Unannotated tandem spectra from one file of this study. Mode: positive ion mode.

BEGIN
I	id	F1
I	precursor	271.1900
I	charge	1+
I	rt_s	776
116.0265(0.134)
127.0890(0.180)
132.0916(0.169)
209.0202(0.171)
212.9613(0.054)
229.2018(0.208)
239.1010(0.082)
271.1902(0.930)
271.1928(1.000)
END

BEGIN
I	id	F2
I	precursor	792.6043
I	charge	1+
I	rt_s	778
128.1458(0.068)
129.1047(0.047)
130.0689(0.031)
130.1608(1.000)
131.1633(0.090)
END

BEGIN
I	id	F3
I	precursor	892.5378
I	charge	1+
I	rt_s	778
105.0347(0.133)
105.0687(0.285)
105.0703(0.424)
105.0719(1.000)
121.0693(0.125)
131.0873(0.121)
133.0870(0.308)
133.0888(0.303)
133.0906(0.125)
147.0823(0.121)
175.1015(0.126)
177.1147(0.142)
225.1290(0.131)
757.1115(0.128)
853.4836(0.131)
892.5341(0.287)
892.5435(0.455)
892.5482(0.780)
END

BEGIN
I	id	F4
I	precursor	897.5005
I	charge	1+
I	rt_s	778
691.4721(0.132)
897.4886(0.291)
897.4981(1.000)
END

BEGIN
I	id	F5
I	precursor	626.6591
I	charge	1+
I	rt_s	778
626.0535(0.007)
626.1564(0.005)
626.6349(0.006)
626.6586(0.316)
626.6626(1.000)
626.6666(0.588)
626.6982(0.017)
END

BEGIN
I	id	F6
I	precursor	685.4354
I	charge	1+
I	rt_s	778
313.2780(0.038)
685.4391(1.000)
END

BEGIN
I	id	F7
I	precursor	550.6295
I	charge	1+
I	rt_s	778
548.4717(0.019)
550.6277(0.449)
550.6314(1.000)
550.6351(0.536)
END

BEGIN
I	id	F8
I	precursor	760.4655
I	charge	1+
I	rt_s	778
105.0703(0.312)
105.0719(1.000)
105.0735(0.136)
106.0754(0.119)
106.0770(0.136)
131.0729(0.097)
133.0888(0.162)
133.0906(0.270)
147.0823(0.208)
221.1374(0.116)
700.2929(0.112)
743.4422(0.112)
751.5214(0.146)
760.4590(0.459)
760.4633(0.822)
760.4677(0.321)
760.4720(0.617)
760.4764(0.282)
END

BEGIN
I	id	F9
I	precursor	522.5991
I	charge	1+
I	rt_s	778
298.3454(0.061)
522.5933(0.211)
522.5969(0.359)
522.6005(1.000)
522.6041(0.571)
END

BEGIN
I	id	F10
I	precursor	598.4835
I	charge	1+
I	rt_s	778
121.1023(0.085)
139.1132(0.147)
200.2385(0.255)
200.2407(1.000)
200.2430(0.430)
201.2415(0.195)
201.2438(0.313)
598.4767(0.159)
END

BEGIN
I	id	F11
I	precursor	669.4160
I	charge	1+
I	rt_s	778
101.0597(0.221)
101.0613(0.217)
101.0629(0.196)
101.0645(0.246)
105.0703(0.292)
105.0719(0.171)
117.0962(0.174)
121.0623(0.395)
133.0888(0.224)
173.1206(0.317)
245.1746(0.214)
289.2420(0.199)
435.2159(0.214)
545.1681(0.217)
669.4111(0.206)
669.4152(0.459)
669.4193(1.000)
669.4233(0.292)
END

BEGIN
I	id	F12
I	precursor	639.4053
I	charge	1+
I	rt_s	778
105.0703(0.166)
173.1185(0.223)
184.9816(0.233)
201.2438(0.215)
401.1591(0.039)
421.2399(0.350)
522.1562(0.254)
561.4001(0.081)
569.6450(0.099)
573.3094(0.088)
637.3093(0.074)
637.3731(0.131)
637.4090(0.124)
637.4728(0.035)
637.4888(0.117)
639.4014(0.604)
639.4094(1.000)
639.4134(0.297)
END

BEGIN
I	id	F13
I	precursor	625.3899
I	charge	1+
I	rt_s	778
106.0754(0.132)
215.1369(0.123)
217.1116(0.070)
359.1429(0.044)
421.2334(0.050)
457.1481(0.078)
462.1827(0.079)
500.2801(0.059)
512.1480(0.107)
543.3063(0.068)
559.2941(0.110)
619.4324(0.072)
620.4436(0.148)
623.3362(0.140)
623.4190(0.061)
623.4427(0.205)
625.3855(0.489)
625.3934(1.000)
END

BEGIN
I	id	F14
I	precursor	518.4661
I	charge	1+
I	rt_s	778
98.0012(0.027)
105.0703(0.040)
108.0835(0.049)
136.1120(0.044)
198.1465(0.058)
198.1487(0.117)
211.1848(0.036)
211.1871(0.101)
321.3285(0.043)
382.1925(0.020)
385.1826(0.030)
437.0905(0.044)
485.3536(0.064)
516.4233(0.028)
518.4615(0.130)
518.4651(0.230)
518.4687(0.803)
518.4723(1.000)
END

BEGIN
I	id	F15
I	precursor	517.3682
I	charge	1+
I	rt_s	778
118.1227(0.201)
121.0640(0.263)
121.0675(0.201)
231.9734(0.062)
332.1541(0.136)
517.3610(0.312)
517.3754(1.000)
END

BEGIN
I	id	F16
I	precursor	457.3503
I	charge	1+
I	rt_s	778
201.2438(0.086)
371.1639(0.106)
399.2528(0.116)
439.3730(0.036)
441.3196(0.087)
457.3441(0.129)
457.3474(0.295)
457.3508(1.000)
END

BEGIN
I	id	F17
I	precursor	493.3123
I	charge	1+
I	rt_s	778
98.0654(0.053)
112.0507(0.096)
127.0373(0.065)
142.0643(0.039)
183.1485(0.016)
403.8762(0.006)
427.2124(0.032)
493.3132(0.339)
493.3167(1.000)
END

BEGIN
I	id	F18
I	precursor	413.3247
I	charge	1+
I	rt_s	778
133.0924(0.080)
165.1674(0.026)
272.1617(0.058)
301.1332(0.058)
339.0876(0.080)
345.2407(0.109)
371.1609(0.196)
371.1670(0.192)
372.1662(0.066)
372.1723(0.083)
373.1790(0.039)
413.3279(1.000)
END

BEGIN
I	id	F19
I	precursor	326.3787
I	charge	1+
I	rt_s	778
184.2108(0.086)
326.3791(0.399)
326.3820(1.000)
END

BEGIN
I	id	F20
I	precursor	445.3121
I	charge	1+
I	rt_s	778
197.1201(0.038)
272.0940(0.012)
305.1723(0.043)
328.9908(0.029)
359.1998(0.022)
403.0191(0.039)
403.0255(0.039)
403.0318(0.032)
445.3123(0.397)
445.3156(1.000)
END

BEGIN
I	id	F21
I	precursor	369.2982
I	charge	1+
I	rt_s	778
95.0206(0.010)
98.9201(0.066)
165.0963(0.079)
270.3165(0.080)
271.3229(0.029)
307.2934(0.077)
369.2970(0.438)
369.3000(1.000)
369.3030(0.299)
END

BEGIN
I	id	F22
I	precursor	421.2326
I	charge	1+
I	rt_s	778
146.9846(0.013)
201.1653(0.015)
321.1388(0.014)
321.1472(0.040)
322.1448(0.021)
322.6953(0.006)
323.1497(0.010)
349.2543(0.008)
353.1397(0.009)
421.2301(0.367)
421.2366(1.000)
END

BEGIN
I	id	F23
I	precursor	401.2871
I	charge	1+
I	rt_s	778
135.0466(0.046)
199.0774(0.036)
200.0798(0.067)
244.1290(0.050)
299.1621(0.048)
300.1688(0.050)
401.2888(1.000)
END

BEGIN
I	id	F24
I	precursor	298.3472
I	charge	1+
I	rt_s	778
100.1135(0.042)
100.1151(0.025)
186.2195(0.039)
186.2238(0.041)
186.2259(0.056)
187.2236(0.031)
298.3481(0.854)
298.3509(1.000)
END

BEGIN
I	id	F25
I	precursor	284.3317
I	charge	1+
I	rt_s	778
186.2238(0.117)
240.2312(0.258)
268.2808(0.066)
268.2964(0.202)
284.3313(0.604)
284.3340(1.000)
END

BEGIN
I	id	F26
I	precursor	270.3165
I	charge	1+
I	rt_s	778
186.2238(0.016)
186.2259(0.010)
270.3165(0.283)
270.3191(1.000)
END

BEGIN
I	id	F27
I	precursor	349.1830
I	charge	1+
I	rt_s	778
185.0804(0.097)
214.9909(0.050)
289.9492(0.064)
318.1496(0.060)
349.1864(1.000)
END

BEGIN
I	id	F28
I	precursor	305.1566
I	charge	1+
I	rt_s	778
126.9768(0.081)
274.1022(0.026)
274.1362(0.016)
305.1585(1.000)
END

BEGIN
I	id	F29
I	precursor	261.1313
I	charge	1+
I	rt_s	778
229.0702(0.063)
261.1335(1.000)
END

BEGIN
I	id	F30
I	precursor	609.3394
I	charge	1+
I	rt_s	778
608.3170(0.005)
609.3385(0.196)
609.3424(1.000)
609.3463(0.355)
609.3698(0.008)
END

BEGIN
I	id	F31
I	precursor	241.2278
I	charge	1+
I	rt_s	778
97.1022(0.357)
198.2221(0.357)
198.2243(0.713)
241.2267(0.327)
241.2291(1.000)
241.2316(0.912)
END

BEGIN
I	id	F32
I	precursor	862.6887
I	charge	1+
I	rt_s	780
99.1183(0.146)
125.0980(0.112)
133.0851(0.110)
133.0888(0.122)
177.1147(0.134)
197.1112(0.185)
200.2363(0.220)
200.2385(1.000)
200.2407(0.832)
200.2430(0.256)
200.2452(0.154)
200.2474(0.127)
207.2124(0.108)
209.0819(0.106)
560.4719(0.112)
593.4039(0.105)
792.5635(0.115)
860.6730(0.076)
END

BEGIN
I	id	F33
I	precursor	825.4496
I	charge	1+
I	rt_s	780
111.0426(0.325)
701.2969(0.240)
820.3591(0.236)
823.4262(0.227)
823.4489(0.187)
823.5260(0.102)
825.4500(1.000)
END

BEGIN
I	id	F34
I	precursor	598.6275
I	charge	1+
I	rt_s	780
598.6314(1.000)
598.6391(0.594)
END

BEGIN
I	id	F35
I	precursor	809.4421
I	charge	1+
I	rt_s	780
507.1393(0.065)
639.0538(0.062)
640.6447(0.029)
722.2668(0.051)
739.0151(0.059)
807.2858(0.061)
807.5103(0.050)
809.4514(1.000)
END

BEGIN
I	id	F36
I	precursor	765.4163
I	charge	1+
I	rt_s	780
111.0426(0.097)
225.1266(0.114)
311.9258(0.074)
368.8901(0.065)
395.3156(0.015)
565.1055(0.030)
587.3296(0.047)
609.3385(0.015)
609.7092(0.032)
698.1033(0.056)
763.2331(0.075)
763.3641(0.097)
765.4088(0.367)
765.4175(1.000)
765.4263(0.499)
END

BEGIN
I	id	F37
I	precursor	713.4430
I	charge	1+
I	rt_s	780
105.0719(0.375)
130.0995(0.500)
133.0851(0.640)
317.1470(0.265)
438.2178(0.522)
507.1500(0.596)
544.3087(0.713)
579.2842(0.323)
588.2721(0.346)
647.1046(0.500)
685.4764(0.412)
710.4201(0.537)
711.3555(0.368)
711.3892(0.522)
713.4391(0.515)
713.4433(0.507)
713.4475(1.000)
713.4517(0.868)
END

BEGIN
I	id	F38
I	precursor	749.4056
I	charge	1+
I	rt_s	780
133.1015(0.094)
199.0952(0.091)
334.1443(0.057)
357.2616(0.050)
498.2498(0.069)
579.3489(0.044)
595.3417(0.041)
613.3552(0.032)
616.4509(0.018)
626.3145(0.014)
645.2889(0.015)
657.0394(0.014)
663.2596(0.030)
728.4380(0.030)
746.4873(0.037)
749.4045(0.199)
749.4088(0.627)
749.4131(1.000)
END

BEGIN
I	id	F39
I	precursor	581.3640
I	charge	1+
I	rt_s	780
105.0719(0.100)
147.0823(0.076)
367.1833(0.063)
445.0922(0.030)
463.2671(0.107)
501.3800(0.061)
515.1062(0.044)
515.2712(0.051)
516.2689(0.067)
567.3429(0.042)
567.3504(0.025)
581.3590(0.210)
581.3628(0.265)
581.3666(1.000)
581.3704(0.416)
END

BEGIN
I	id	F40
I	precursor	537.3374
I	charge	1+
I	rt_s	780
105.0703(0.049)
156.0797(0.048)
215.0906(0.052)
371.1761(0.036)
493.0430(0.060)
535.3683(0.056)
535.3830(0.020)
535.3939(0.027)
537.3373(0.686)
537.3409(1.000)
537.3446(0.361)
END

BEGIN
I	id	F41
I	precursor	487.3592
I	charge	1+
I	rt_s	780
119.0503(0.089)
121.0675(0.094)
206.0130(0.078)
277.2191(0.080)
351.2921(0.072)
359.2118(0.183)
371.2522(0.046)
397.1432(0.015)
413.2316(0.046)
427.3104(0.091)
471.3323(0.175)
487.3645(1.000)
END

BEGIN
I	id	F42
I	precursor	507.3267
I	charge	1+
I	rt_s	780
98.1014(0.090)
124.8277(0.037)
143.0643(0.097)
227.1299(0.123)
277.1692(0.128)
371.1670(0.071)
371.3253(0.032)
383.1879(0.019)
387.2416(0.133)
441.1403(0.076)
441.2001(0.078)
451.9999(0.069)
465.0715(0.085)
465.1601(0.096)
469.2419(0.036)
507.3243(0.243)
507.3279(0.645)
507.3315(1.000)
END

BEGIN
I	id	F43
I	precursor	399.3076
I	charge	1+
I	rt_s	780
339.3088(0.241)
357.1481(0.157)
357.1631(0.224)
397.3290(0.260)
399.3096(1.000)
END

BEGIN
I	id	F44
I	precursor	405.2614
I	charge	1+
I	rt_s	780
98.0873(0.044)
112.0524(0.110)
142.0643(0.054)
155.0725(0.038)
158.0681(0.074)
177.1673(0.025)
325.2780(0.092)
329.1714(0.071)
342.0710(0.077)
405.2556(0.174)
405.2588(0.272)
405.2620(1.000)
405.2652(0.995)
END

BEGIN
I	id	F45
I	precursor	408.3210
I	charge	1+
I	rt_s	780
95.0729(0.055)
109.1012(0.063)
124.1137(0.043)
134.0988(0.052)
136.1157(0.076)
154.1372(0.046)
198.1487(0.048)
198.1509(0.103)
198.1531(0.080)
198.1554(0.076)
211.1802(0.045)
211.1825(0.054)
211.1848(0.081)
225.2001(0.051)
333.2437(0.054)
343.2206(0.043)
408.3217(0.516)
408.3249(1.000)
END

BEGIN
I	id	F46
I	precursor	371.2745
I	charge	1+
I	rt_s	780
105.0574(0.098)
119.0744(0.079)
124.1225(0.091)
133.0851(0.175)
133.0888(0.279)
133.0906(1.000)
133.0924(0.471)
134.0934(0.104)
134.0952(0.081)
136.0770(0.079)
164.1090(0.089)
165.0801(0.073)
165.1065(0.082)
168.1049(0.088)
192.1137(0.113)
192.1181(0.182)
371.2766(0.673)
371.2796(0.683)
END

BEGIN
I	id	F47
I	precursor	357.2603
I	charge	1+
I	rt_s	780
183.0352(0.036)
320.9207(0.036)
321.2096(0.043)
357.2587(0.253)
357.2616(1.000)
357.2646(0.763)
END

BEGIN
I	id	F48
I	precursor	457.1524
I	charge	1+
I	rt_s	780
106.9512(0.054)
113.0197(0.225)
114.0299(0.133)
126.9732(0.156)
135.0044(0.081)
143.0303(0.161)
145.0388(0.194)
184.9794(0.021)
184.9837(0.152)
242.9256(0.112)
244.9866(0.131)
457.1481(0.323)
457.1515(1.000)
457.1548(0.479)
457.1582(0.525)
END

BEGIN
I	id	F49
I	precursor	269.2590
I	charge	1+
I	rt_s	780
100.1135(0.233)
102.1285(0.216)
114.1278(0.166)
184.2000(0.158)
186.2238(1.000)
269.2601(0.074)
END

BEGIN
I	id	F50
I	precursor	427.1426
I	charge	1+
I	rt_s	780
97.0290(0.102)
104.9926(0.084)
107.9669(0.089)
107.9685(0.087)
141.0547(0.090)
141.9570(0.069)
159.0272(0.115)
216.9300(0.093)
226.9537(0.103)
226.9584(0.090)
232.8985(0.122)
239.9594(0.068)
294.9378(0.099)
382.8786(0.081)
427.1373(0.126)
427.1405(1.000)
427.1438(0.914)
427.1471(0.449)
END

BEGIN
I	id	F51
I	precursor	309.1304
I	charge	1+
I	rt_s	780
130.0292(0.065)
134.0568(0.084)
246.9494(0.039)
309.1299(0.383)
309.1327(1.000)
END

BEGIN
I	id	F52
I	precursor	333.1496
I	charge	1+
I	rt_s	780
96.9263(0.036)
107.9472(0.061)
107.9685(0.201)
196.9804(0.053)
257.0687(0.029)
263.9731(0.061)
287.1093(0.101)
290.9484(0.047)
291.9007(0.059)
309.9112(0.080)
333.1485(0.150)
333.1514(0.573)
333.1543(1.000)
END

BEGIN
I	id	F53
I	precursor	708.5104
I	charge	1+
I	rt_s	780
102.1285(0.148)
551.3696(0.127)
607.3936(0.111)
608.4105(0.177)
663.4550(0.195)
664.4567(0.124)
708.5007(0.185)
708.5133(1.000)
END

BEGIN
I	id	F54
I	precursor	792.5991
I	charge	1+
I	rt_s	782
128.1458(0.091)
130.1590(0.261)
130.1608(1.000)
130.1626(0.404)
131.1633(0.055)
131.1652(0.037)
792.6080(0.044)
END

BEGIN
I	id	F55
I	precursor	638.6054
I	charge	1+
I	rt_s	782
537.5425(0.119)
636.5714(0.315)
638.6064(1.000)
638.6144(0.332)
END

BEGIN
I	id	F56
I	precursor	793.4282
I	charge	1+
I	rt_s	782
389.2843(0.060)
593.1190(0.025)
609.3385(0.087)
725.1279(0.054)
726.3837(0.012)
732.3672(0.059)
751.3265(0.038)
789.1860(0.011)
791.3939(0.075)
791.4517(0.035)
791.4873(0.051)
791.4918(0.033)
793.4269(0.197)
793.4313(0.404)
793.4358(1.000)
END

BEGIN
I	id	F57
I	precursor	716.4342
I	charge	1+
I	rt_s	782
103.0777(0.201)
105.0703(0.627)
105.0719(1.000)
105.0735(0.300)
106.0738(0.540)
121.0658(0.821)
123.0719(0.194)
133.0888(0.319)
147.0842(0.300)
393.2885(0.190)
649.0557(0.224)
651.3848(0.224)
699.4025(0.224)
713.4517(0.456)
716.4306(0.506)
716.4348(0.380)
716.4391(0.350)
716.4433(0.445)
END

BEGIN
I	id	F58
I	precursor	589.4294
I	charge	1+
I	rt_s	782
121.0658(0.180)
142.9396(0.216)
143.9465(0.158)
147.0823(0.160)
163.1125(0.203)
255.1568(0.111)
447.2652(0.076)
453.1665(0.203)
454.1661(0.056)
455.2411(0.105)
573.4002(0.094)
587.3143(0.212)
587.3181(0.127)
587.3220(0.243)
587.3258(0.111)
589.4225(0.169)
589.4302(0.749)
589.4340(1.000)
END

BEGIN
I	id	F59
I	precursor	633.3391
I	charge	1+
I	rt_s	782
99.0365(0.098)
111.0426(0.095)
125.0980(0.126)
128.0474(0.097)
139.0760(0.115)
142.0606(0.088)
243.1202(0.017)
245.1301(0.072)
421.2399(0.074)
497.1006(0.017)
573.2072(0.140)
633.3301(0.433)
633.3341(0.187)
633.3381(1.000)
633.3420(0.385)
633.3460(0.461)
END

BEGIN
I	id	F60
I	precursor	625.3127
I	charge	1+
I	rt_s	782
491.0239(0.080)
623.3243(0.136)
625.3184(1.000)
END

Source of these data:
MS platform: timsTOF fleX
Run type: blank
Method: timsTOF fleX
Title: TIMSCONVERT Raw Data LC-TIMS-MS/MS MALDI-TIMS-qTOF-DD MAALDI-TIMS-qTOF-IMS
